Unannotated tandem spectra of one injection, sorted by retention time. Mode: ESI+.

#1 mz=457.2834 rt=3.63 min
# ++++, over 50%
323.226 / 457.284
# ++, 4 to 15%
341.236 / 396.995 / 397.261

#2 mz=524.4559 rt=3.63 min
# ++++, over 50%
184.073 / 507.425 / 524.451
# +++, 15 to 50%
104.110 / 464.289 / 506.359 / 507.441
# ++, 4 to 15%
59.068 / 89.063 / 177.115 / 283.187 / 330.341 / 359.347 / 390.259 / 421.309 / 464.312 / 471.401 / 471.434 / 480.398 / 489.315 / 489.459 / 506.381
# +, up to 4%
71.087 / 86.094 / 119.085 / 133.080 / 195.037 / 195.125 / 294.191 / 313.320 / 382.305 / 466.247 / 480.376

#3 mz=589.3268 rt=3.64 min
# ++++, over 50%
589.324
# +++, 15 to 50%
201.044 / 395.070
# ++, 4 to 15%
59.062
# +, up to 4%
100.110 / 187.049 / 195.033 / 219.054 / 329.236 / 377.051 / 427.011 / 529.315 / 553.260 / 571.463 / 572.435

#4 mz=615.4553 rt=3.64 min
# ++++, over 50%
615.454
# +++, 15 to 50%
555.253
# ++, 4 to 15%
195.040 / 481.221 / 598.506 / 606.946
# +, up to 4%
89.058 / 133.083 / 217.015 / 219.118 / 221.138 / 245.223 / 246.237 / 264.243 / 281.240 / 281.248 / 282.243 / 282.261 / 299.256 / 317.265 / 318.272 / 319.223 / 341.345 / 416.259 / 421.185 / 457.287 / 481.203 / 495.219 / 495.240 / 499.227 / 555.405 / 580.495 / 590.396 / 606.911 / 607.454 / 613.410

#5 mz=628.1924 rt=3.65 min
# ++++, over 50%
355.069 / 371.098
# +++, 15 to 50%
223.062 / 281.054 / 435.385 / 445.117 / 628.194
# ++, 4 to 15%
207.031 / 266.998 / 297.079 / 341.022 / 415.242 / 415.260 / 429.082 / 429.109 / 435.360 / 474.210 / 568.234 / 593.153 / 611.498
# +, up to 4%
73.047 / 133.086 / 241.074 / 267.026 / 285.002 / 297.097 / 359.020 / 434.361 / 445.139 / 506.239 / 568.348 / 575.392 / 587.213 / 587.240 / 593.172 / 610.460

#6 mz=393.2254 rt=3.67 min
# ++++, over 50%
149.023
# +++, 15 to 50%
150.022 / 151.027 / 195.035 / 272.945 / 376.255
# ++, 4 to 15%
57.070 / 71.090 / 116.966 / 150.035 / 194.201 / 196.036 / 199.126 / 209.031 / 253.090

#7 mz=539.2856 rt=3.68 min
# ++++, over 50%
479.264
# +++, 15 to 50%
405.230 / 539.282
# ++, 4 to 15%
213.005 / 371.064
# +, up to 4%
419.243

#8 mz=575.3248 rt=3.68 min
# ++++, over 50%
217.018
# +++, 15 to 50%
575.323
# ++, 4 to 15%
381.298
# +, up to 4%
235.029 / 323.227 / 457.290 / 557.462 / 558.453 / 558.477

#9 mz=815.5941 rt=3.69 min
# ++++, over 50%
457.282 / 815.587
# +++, 15 to 50%
323.223 / 755.567
# ++, 4 to 15%
341.235 / 397.262 / 415.271 / 663.523 / 681.528
# +, up to 4%
812.970

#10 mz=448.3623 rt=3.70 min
# ++++, over 50%
341.305 / 413.326 / 431.335 / 448.361
# +++, 15 to 50%
129.054
# ++, 4 to 15%
195.034 / 267.272 / 383.313 / 395.310
# +, up to 4%
71.087 / 147.066 / 267.259 / 372.062

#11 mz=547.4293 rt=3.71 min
# ++++, over 50%
59.065 / 427.012 / 487.290
# +++, 15 to 50%
59.060 / 232.980 / 259.161 / 323.227 / 397.267 / 427.040 / 457.271 / 513.354 / 529.481 / 530.250
# ++, 4 to 15%
188.984 / 529.502

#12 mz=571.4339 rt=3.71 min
# ++++, over 50%
571.438
# ++, 4 to 15%
133.087 / 490.474 / 500.445 / 518.463 / 554.465 / 562.909 / 562.928
# +, up to 4%
89.063 / 115.141 / 155.097 / 177.109 / 184.076 / 212.945 / 237.167 / 253.291 / 255.233 / 266.166 / 273.190 / 321.238 / 371.217 / 377.820 / 428.248 / 428.267 / 490.433 / 518.446 / 536.455 / 536.466 / 554.404 / 554.439 / 554.494 / 563.410 / 569.592

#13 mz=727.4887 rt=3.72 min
# ++++, over 50%
727.484
# +++, 15 to 50%
367.332 / 368.325 / 667.248
# ++, 4 to 15%
709.391

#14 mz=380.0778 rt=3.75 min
# ++++, over 50%
344.316 / 363.330
# +++, 15 to 50%
240.142 / 345.309
# ++, 4 to 15%
100.112 / 251.043 / 345.334 / 362.344

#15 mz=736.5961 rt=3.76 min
# ++++, over 50%
378.290 / 557.444
# +++, 15 to 50%
342.308 / 359.315 / 360.319 / 361.320
# ++, 4 to 15%
245.159 / 323.226 / 341.305 / 343.311 / 376.343 / 377.345 / 378.346 / 415.272 / 557.946 / 736.596
# +, up to 4%
267.268 / 268.272 / 378.792

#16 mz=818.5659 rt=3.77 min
# ++++, over 50%
460.258 / 818.567
# +++, 15 to 50%
323.226
# ++, 4 to 15%
397.259 / 755.571
# +, up to 4%
341.237 / 415.273 / 478.265 / 663.519 / 681.537 / 756.574

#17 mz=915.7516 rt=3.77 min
# ++++, over 50%
378.289 / 557.443
# +++, 15 to 50%
736.596
# ++, 4 to 15%
557.942
# +, up to 4%
378.791 / 737.096

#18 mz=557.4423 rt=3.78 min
# ++++, over 50%
378.288 / 557.440
# +++, 15 to 50%
323.225
# ++, 4 to 15%
223.050 / 245.158 / 415.274
# +, up to 4%
131.003 / 341.299 / 378.789 / 397.259 / 555.658

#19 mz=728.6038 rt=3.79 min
# ++++, over 50%
370.299 / 549.453
# +++, 15 to 50%
289.173 / 370.194 / 399.304 / 549.953 / 728.601
# ++, 4 to 15%
207.068 / 237.171 / 341.296 / 369.121 / 399.284 / 473.324 / 473.342 / 549.374 / 549.486 / 549.846
# +, up to 4%
207.096 / 280.163 / 307.249 / 370.223 / 549.344

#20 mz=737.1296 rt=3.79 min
# ++++, over 50%
378.290 / 378.792 / 557.944
# +++, 15 to 50%
557.442
# ++, 4 to 15%
245.159 / 323.222 / 341.304 / 415.274 / 558.450
# +, up to 4%
223.051 / 324.229 / 342.309 / 360.322 / 361.318 / 379.292 / 416.279

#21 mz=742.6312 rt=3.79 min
# ++++, over 50%
382.301 / 383.299 / 441.337 / 707.595 / 742.632
# +++, 15 to 50%
381.297 / 384.305 / 725.600
# ++, 4 to 15%
157.064 / 184.071 / 341.302 / 440.336 / 607.544 / 607.567
# +, up to 4%
267.264 / 341.319 / 378.780 / 439.938 / 608.560 / 725.574 / 740.168

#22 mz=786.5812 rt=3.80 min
# ++++, over 50%
786.593
# ++, 4 to 15%
184.072 / 576.413 / 576.437 / 577.396 / 755.562 / 756.590
# +, up to 4%
185.077 / 228.949 / 342.306 / 360.266 / 397.269 / 427.748 / 576.901 / 606.935 / 607.430 / 755.584 / 769.558

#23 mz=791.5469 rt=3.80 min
# ++++, over 50%
791.548
# +++, 15 to 50%
323.226 / 663.518 / 681.530 / 755.568
# ++, 4 to 15%
397.262 / 415.272 / 433.240
# +, up to 4%
341.238 / 379.248 / 433.281 / 489.317 / 603.497

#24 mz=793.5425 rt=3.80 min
# ++++, over 50%
793.540
# +++, 15 to 50%
755.563
# ++, 4 to 15%
323.225 / 397.264 / 415.275 / 435.233 / 663.517 / 681.533 / 757.580
# +, up to 4%
324.229 / 325.228 / 341.243 / 381.304 / 398.268 / 399.274 / 417.287 / 433.235 / 434.242 / 435.316 / 435.371 / 489.316 / 599.489 / 607.476 / 665.518 / 665.539 / 681.599 / 683.538 / 755.522 / 755.633 / 791.532

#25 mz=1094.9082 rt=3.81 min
# ++++, over 50%
557.440
# +++, 15 to 50%
378.290 / 736.596
# ++, 4 to 15%
557.944 / 915.756
# +, up to 4%
376.345 / 737.091

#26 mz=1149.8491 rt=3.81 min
# ++++, over 50%
791.547
# +++, 15 to 50%
755.565
# ++, 4 to 15%
663.526 / 681.533 / 1149.854
# +, up to 4%
415.273 / 433.242

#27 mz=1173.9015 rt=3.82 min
# ++++, over 50%
815.590
# +++, 15 to 50%
457.283 / 755.569
# +, up to 4%
663.523

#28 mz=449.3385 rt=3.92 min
# ++++, over 50%
59.063 / 449.340
# +++, 15 to 50%
195.038
# ++, 4 to 15%
116.966 / 197.037 / 262.831 / 368.335
# +, up to 4%
60.067 / 381.290

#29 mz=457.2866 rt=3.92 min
# ++++, over 50%
323.225 / 457.284
# +++, 15 to 50%
396.995 / 397.262
# ++, 4 to 15%
232.985 / 314.987 / 341.236 / 397.299
# +, up to 4%
173.014 / 217.024 / 293.047 / 440.360

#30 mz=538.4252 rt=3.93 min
# ++++, over 50%
538.422
# ++, 4 to 15%
104.110 / 281.063 / 283.064 / 323.233 / 328.961 / 497.262
# +, up to 4%
124.997 / 283.039 / 536.692

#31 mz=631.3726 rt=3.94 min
# ++++, over 50%
631.372
# +++, 15 to 50%
358.070 / 373.101 / 374.099
# ++, 4 to 15%
59.063 / 195.039 / 224.063 / 243.062 / 253.093 / 267.000 / 268.992 / 282.048 / 284.041 / 355.070 / 356.062 / 357.080 / 371.109 / 372.099 / 372.119 / 437.127 / 446.105 / 447.137 / 448.117 / 461.391 / 571.411 / 596.155 / 629.336
# +, up to 4%
223.064 / 225.064 / 253.077 / 281.047 / 344.012 / 356.082 / 569.156 / 571.219 / 614.433

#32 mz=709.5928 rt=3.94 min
# ++++, over 50%
425.313
# +++, 15 to 50%
692.572 / 709.585
# ++, 4 to 15%
175.134 / 233.171 / 291.231 / 692.539
# +, up to 4%
59.052 / 117.090 / 349.260

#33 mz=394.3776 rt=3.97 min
# ++++, over 50%
59.062
# +++, 15 to 50%
232.983 / 293.004 / 394.377
# ++, 4 to 15%
195.124 / 311.018 / 377.325
# +, up to 4%
89.060 / 148.887 / 149.024 / 195.035 / 200.043 / 200.117 / 353.064 / 377.193 / 377.240 / 377.268

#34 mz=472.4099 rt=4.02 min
# ++++, over 50%
472.408
# +++, 15 to 50%
59.062 / 338.199
# ++, 4 to 15%
278.127 / 409.253 / 437.410 / 455.277
# +, up to 4%
409.412 / 413.259

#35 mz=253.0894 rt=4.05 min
# ++++, over 50%
116.968 / 195.036
# +++, 15 to 50%
59.063
# ++, 4 to 15%
134.978 / 253.089
# +, up to 4%
88.938 / 114.952 / 152.989

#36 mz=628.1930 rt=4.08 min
# ++++, over 50%
355.068 / 371.100
# +++, 15 to 50%
223.064 / 267.001 / 281.051 / 341.017 / 445.120 / 628.193
# ++, 4 to 15%
207.029 / 297.082 / 429.077 / 429.095 / 517.254 / 593.148 / 611.291
# +, up to 4%
73.048 / 149.047 / 241.071 / 324.987 / 326.962 / 415.256 / 611.265

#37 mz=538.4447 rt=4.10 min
# ++++, over 50%
538.447
# +++, 15 to 50%
100.114 / 281.056
# ++, 4 to 15%
83.086 / 223.061 / 223.074 / 283.053 / 404.295 / 418.145 / 505.124 / 521.133
# +, up to 4%
55.053 / 95.084 / 104.111 / 195.038 / 207.033 / 297.087 / 299.062 / 381.298 / 385.310 / 422.229

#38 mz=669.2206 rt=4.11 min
# ++++, over 50%
669.222
# +++, 15 to 50%
59.062 / 501.267
# ++, 4 to 15%
339.882 / 371.052 / 441.978

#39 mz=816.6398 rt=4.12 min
# ++++, over 50%
816.636
# ++, 4 to 15%
184.072 / 756.390 / 798.568 / 799.591 / 799.618
# +, up to 4%
100.109 / 133.081 / 155.181 / 185.079 / 221.135 / 323.220 / 341.344 / 457.284 / 458.289 / 458.353 / 676.440 / 676.493 / 754.381 / 756.320 / 758.422 / 798.540

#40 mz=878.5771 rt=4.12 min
# ++++, over 50%
878.577
# +++, 15 to 50%
527.302 / 693.365 / 749.426
# ++, 4 to 15%
415.173 / 471.239 / 581.234 / 619.292 / 637.301 / 675.360 / 731.419
# +, up to 4%
563.221 / 563.255 / 583.353 / 583.381 / 583.411 / 619.266 / 639.438 / 675.324 / 731.398 / 731.441 / 758.317 / 787.482 / 787.511 / 805.465 / 805.501 / 805.528 / 816.402 / 843.558 / 861.579 / 875.735 / 875.790

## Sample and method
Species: Homo sapiens
Clinical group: bipolar disorder (type I)
Method: positive mode QTOF
Material: fasted plasma
Project: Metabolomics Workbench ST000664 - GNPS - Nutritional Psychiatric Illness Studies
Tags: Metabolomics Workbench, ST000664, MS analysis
